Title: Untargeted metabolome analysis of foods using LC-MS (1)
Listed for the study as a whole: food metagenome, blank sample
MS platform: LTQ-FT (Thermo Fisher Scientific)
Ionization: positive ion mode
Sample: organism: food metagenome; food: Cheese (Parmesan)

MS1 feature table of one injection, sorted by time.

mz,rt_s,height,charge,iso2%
924.822,2709,3.0e5,-,-
1030.420,2709,2.7e5,-,-
728.259,2709,2.7e5,-,-
849.302,2710,7.1e5,-,-
1273.452,2710,6.6e5,1,-
1018.563,2710,5.1e5,-,-
811.643,2710,4.8e5,-,-
812.043,2710,4.8e5,-,-
1030.703,2710,3.9e5,-,-
613.786,2710,3.3e5,-,-
1068.403,2710,3.2e5,1,-
1108.783,2710,3.1e5,-,-
812.243,2710,3.1e5,-,-
974.010,2710,2.8e5,-,-
1113.013,2710,2.8e5,-,-
973.885,2710,2.7e5,-,-
760.853,2710,2.7e5,-,-
550.794,2712,1.2e6,2,-
993.060,2712,5.9e5,-,-
811.843,2712,5.7e5,-,-
929.991,2712,4.4e5,-,-
992.807,2712,3.9e5,2,-
796.991,2712,3.9e5,-,-
760.138,2712,3.7e5,-,-
1115.390,2712,3.7e5,-,-
728.402,2712,3.2e5,-,-
1273.200,2712,3.1e5,2,-
1238.164,2712,2.9e5,-,-
1061.713,2712,2.8e5,-,-
760.709,2712,2.7e5,-,-
886.661,2714,1.2e6,3,-
1063.791,2714,1.2e6,1,-
1064.592,2714,1.1e6,-,-
929.658,2714,7.7e5,-,-
844.701,2714,6.1e5,-,-
1125.599,2714,6.0e5,3,-
924.488,2714,5.1e5,-,-
1061.567,2714,4.5e5,-,-
844.576,2714,4.4e5,-,-
1329.741,2714,4.0e5,-,-
1061.425,2714,3.5e5,-,-
679.411,2714,3.5e5,2,-
1063.589,2714,3.4e5,-,-
1109.187,2714,3.0e5,-,-
1112.870,2714,2.8e5,-,-
1115.788,2714,2.8e5,-,-
1061.998,2714,2.7e5,-,-
1125.767,2716,1.2e6,3,-
965.517,2716,1.2e6,-,-
965.089,2716,1.1e6,-,-
991.548,2716,1.0e6,3,-
993.044,2716,8.1e5,-,-
992.792,2716,7.2e5,2,-
1189.659,2716,6.4e5,-,-
844.827,2716,5.8e5,-,-
1190.259,2716,5.7e5,-,-
1189.859,2716,5.6e5,-,-
929.492,2716,5.4e5,3,-
1190.062,2716,4.7e5,-,-
946.917,2716,4.4e5,-,-
1115.189,2716,3.7e5,-,-
1325.715,2716,3.4e5,-,-
905.144,2716,3.1e5,3,-
1330.241,2716,3.0e5,-,-
1350.922,2716,2.8e5,-,-
1351.324,2716,2.7e5,-,-
1114.986,2716,2.7e5,-,-
905.312,2716,2.6e5,-,-
828.696,2717,1.4e6,-,-
946.508,2717,1.2e6,1,-
794.836,2717,1.1e6,-,-
828.821,2717,1.1e6,-,-
794.035,2717,1.0e6,1,-
965.231,2717,1.0e6,-,-
1325.113,2717,6.7e5,-,-
1325.314,2717,6.3e5,-,-
662.198,2717,6.0e5,-,-
736.841,2717,6.0e5,-,-
1137.461,2717,5.6e5,3,-
991.381,2717,5.3e5,3,-
736.619,2717,5.1e5,-,-
760.281,2717,4.8e5,-,-
965.803,2717,4.8e5,-,-
828.321,2717,4.8e5,-,-
662.031,2717,4.7e5,3,-
1115.588,2717,4.3e5,-,-
844.952,2717,4.0e5,-,-
736.394,2717,3.4e5,3,-
946.364,2717,3.4e5,-,-
662.531,2717,3.3e5,-,-
1189.457,2717,2.7e5,1,-
828.571,2719,1.2e6,-,-
1104.094,2719,1.1e6,1,-
947.365,2719,1.1e6,-,-
828.446,2719,9.6e5,2,-
965.661,2719,7.9e5,-,-
1144.828,2719,7.5e5,-,-
964.944,2719,5.5e5,1,-
1324.913,2719,5.1e5,-,-
975.539,2719,4.8e5,-,-
